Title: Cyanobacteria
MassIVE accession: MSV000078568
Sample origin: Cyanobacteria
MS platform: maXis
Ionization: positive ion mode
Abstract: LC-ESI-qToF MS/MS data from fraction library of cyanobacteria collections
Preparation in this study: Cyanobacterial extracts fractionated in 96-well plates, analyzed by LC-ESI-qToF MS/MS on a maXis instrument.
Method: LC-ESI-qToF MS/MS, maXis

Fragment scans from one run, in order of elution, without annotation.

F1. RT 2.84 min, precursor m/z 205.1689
large [> 40 %]: 178.120 | medium [10–40 %]: 137.005 / 162.975 | small [≤ 10 %]: 95.045 / 103.006 / 145.005 / 156.042 / 163.082 / 168.826 / 177.055

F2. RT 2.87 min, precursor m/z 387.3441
large [> 40 %]: 205.131 | medium [10–40 %]: 178.121 / 206.135 | small [≤ 10 %]: 179.120

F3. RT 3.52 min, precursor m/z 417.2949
large [> 40 %]: 415.209 | medium [10–40 %]: 149.025 / 217.121 / 245.080 / 293.173 / 333.169 / 341.977 / 369.168 / 399.255 / 414.266

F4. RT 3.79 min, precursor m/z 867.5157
large [> 40 %]: 453.168 | medium [10–40 %]: 437.193 / 454.170 | small [≤ 10 %]: 236.079 / 289.920 / 455.166 / 490.784 / 501.202 / 649.275 / 649.959

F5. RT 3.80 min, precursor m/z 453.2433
large [> 40 %]: 179.077 / 273.111 / 305.926 / 317.139 / 349.138 / 363.135 / 384.399 / 450.251 / 451.230 / 453.238

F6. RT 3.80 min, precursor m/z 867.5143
large [> 40 %]: 453.167 | medium [10–40 %]: 437.194 / 454.169 / 455.165 | small [≤ 10 %]: 438.194 / 456.168 / 724.664 / 728.994 / 793.408 / 823.996

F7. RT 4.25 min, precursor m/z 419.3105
large [> 40 %]: 331.151 / 417.223 | medium [10–40 %]: 107.045 / 205.086 / 288.155 / 311.995 / 315.124 / 332.156 / 374.243 / 401.235

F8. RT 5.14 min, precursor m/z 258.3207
large [> 40 %]: 78.039 / 139.020 / 163.146 / 176.149 / 206.102 / 207.909 / 211.002 / 219.099 / 227.096 / 256.266

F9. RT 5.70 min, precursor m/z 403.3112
large [> 40 %]: 179.063 / 219.099 / 274.154 / 283.263 / 291.158 / 315.156 / 316.156 / 401.230 | medium [10–40 %]: 220.106 / 385.229

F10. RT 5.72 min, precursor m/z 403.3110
large [> 40 %]: 219.100 / 274.154 / 315.157 / 401.228 | medium [10–40 %]: 179.071 / 249.110 / 275.163 / 283.267 / 321.208 / 385.237

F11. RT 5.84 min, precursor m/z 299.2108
large [> 40 %]: 129.068 / 143.087 / 186.920 / 241.158 / 249.152 / 258.248 / 261.056 / 283.188 / 297.188 / 297.217

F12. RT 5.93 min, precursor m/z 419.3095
large [> 40 %]: 219.100 | medium [10–40 %]: 167.069 / 178.095 / 179.068 / 220.104 / 247.129 / 273.145 | small [≤ 10 %]: 135.077 / 207.102 / 331.150

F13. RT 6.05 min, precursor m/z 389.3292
large [> 40 %]: 387.250 | medium [10–40 %]: 99.042 / 105.072 / 143.090 / 149.022 / 159.025 / 170.946 / 302.147 / 373.675 / 374.233

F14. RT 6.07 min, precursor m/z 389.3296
large [> 40 %]: 149.021 / 181.088 / 268.158 / 387.247 | medium [10–40 %]: 129.059 / 195.098 / 285.178 / 327.956 / 331.007 / 373.245

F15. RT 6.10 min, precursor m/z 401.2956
large [> 40 %]: 179.067 / 219.102 / 269.152 / 272.134 / 275.126 / 313.142 / 315.159 / 383.216 / 384.221 | medium [10–40 %]: 385.228

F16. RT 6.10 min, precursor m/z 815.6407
large [> 40 %]: 180.072 / 199.071 / 276.128 / 329.131 / 401.229 / 419.244 / 420.244 / 812.567 | medium [10–40 %]: 176.956 / 216.114

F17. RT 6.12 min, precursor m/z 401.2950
large [> 40 %]: 179.067 / 219.099 / 269.152 / 272.134 / 275.126 / 385.233 | medium [10–40 %]: 178.098 / 207.095 / 273.107 / 285.148

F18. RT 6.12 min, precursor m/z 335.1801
large [> 40 %]: 130.076 / 161.021 / 170.930 / 195.104 / 227.177 / 232.135 / 259.288 / 276.929 / 319.286 / 333.318

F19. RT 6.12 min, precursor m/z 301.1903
large [> 40 %]: 156.147 / 165.186 / 166.029 / 177.088 / 217.151 / 243.997 / 244.899 / 256.145 / 299.212 / 299.366

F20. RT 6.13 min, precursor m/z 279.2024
large [> 40 %]: 149.023 | medium [10–40 %]: 121.032 | small [≤ 10 %]: 145.084 / 150.028 / 180.986 / 200.001 / 210.113 / 231.217 / 233.123 / 253.094

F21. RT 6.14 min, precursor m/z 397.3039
large [> 40 %]: 121.067 / 135.054 / 149.054 / 217.057 / 227.117 / 315.204 / 354.230 / 359.243 / 359.292 / 379.243

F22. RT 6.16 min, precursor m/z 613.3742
large [> 40 %]: 335.126 | medium [10–40 %]: 301.143 / 336.130 | small [≤ 10 %]: 129.988 / 162.048 / 302.152 / 302.195 / 303.152 / 305.021 / 333.202

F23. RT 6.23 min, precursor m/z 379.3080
large [> 40 %]: 301.142 | medium [10–40 %]: 119.054 / 142.071 / 245.084 / 287.203 / 297.189 / 302.140 / 345.237 / 361.236 / 377.230

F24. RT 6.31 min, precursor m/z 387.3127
large [> 40 %]: 385.238 | medium [10–40 %]: 163.145 / 192.131 / 195.102 / 218.120 / 237.812 / 301.149 / 317.905 / 327.226 / 343.182

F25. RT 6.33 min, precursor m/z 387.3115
large [> 40 %]: 385.236 | medium [10–40 %]: 123.081 / 143.079 / 149.049 / 233.076 / 237.165 / 247.748 / 277.139 / 309.081 / 310.089

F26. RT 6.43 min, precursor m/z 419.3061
large [> 40 %]: 189.123 / 193.084 / 207.100 / 219.097 / 220.099 / 261.143 / 289.176 / 291.118 / 333.167 / 385.236

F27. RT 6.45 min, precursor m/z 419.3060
large [> 40 %]: 219.100 / 291.121 / 385.234 / 386.235 | medium [10–40 %]: 193.087 / 207.098 / 210.144 / 247.128 / 273.111 / 287.161

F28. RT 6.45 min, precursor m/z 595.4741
large [> 40 %]: 175.038 / 220.029 / 240.916 / 289.216 / 297.148 / 321.318 / 339.139 / 357.897 / 399.281 / 593.361

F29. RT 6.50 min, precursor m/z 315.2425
large [> 40 %]: 52.034 / 129.988 / 157.097 / 162.135 / 182.958 / 214.067 / 214.913 / 299.213 / 312.685 / 313.214

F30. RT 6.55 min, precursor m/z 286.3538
large [> 40 %]: 127.009 / 154.092 / 169.064 / 203.062 / 210.106 / 217.097 / 240.910 / 260.934 / 271.216 / 284.327
